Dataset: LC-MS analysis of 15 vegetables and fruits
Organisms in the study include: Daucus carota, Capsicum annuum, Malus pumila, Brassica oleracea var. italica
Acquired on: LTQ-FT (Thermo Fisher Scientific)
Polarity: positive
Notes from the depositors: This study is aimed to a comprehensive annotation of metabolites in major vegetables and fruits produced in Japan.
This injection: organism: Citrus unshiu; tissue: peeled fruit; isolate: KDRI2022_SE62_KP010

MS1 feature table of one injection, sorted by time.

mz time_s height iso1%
846.074 212 1.1e3 -
962.252 214 1.7e3 -
751.769 214 1.1e3 -
1124.115 217 1.0e3 -
839.170 228 1.0e3 -
749.426 233 7.0e2 -
751.781 239 1.1e3 -
747.092 248 2.3e3 -
847.065 253 1.1e3 -
562.074 253 9.4e2 -
562.953 262 1.1e3 -
847.078 271 9.3e2 -
749.429 291 8.0e2 -
964.826 311 1.3e4 -
253.086 311 1.2e4 -
303.086 316 1.3e4 -
154.990 316 6.5e3 -
959.687 320 1.1e4 -
224.011 323 1.9e4 -
747.089 323 1.8e4 -
674.482 323 1.3e4 -
253.070 323 1.1e4 -
172.170 323 1.1e4 -
271.081 323 9.2e3 -
562.952 323 8.1e3 -
199.988 327 3.9e4 -
750.204 327 2.0e4 -
614.739 330 2.4e4 -
967.413 330 9.7e3 -
847.066 330 8.4e3 -
612.646 338 1.9e4 -
671.965 343 1.7e4 -
615.792 343 1.1e4 -
748.643 347 1.8e4 -
843.096 347 1.8e4 -
562.072 347 6.7e3 -
227.982 351 2.2e4 -
199.029 351 1.4e4 -
303.002 359 5.3e3 -
243.085 359 4.7e3 -
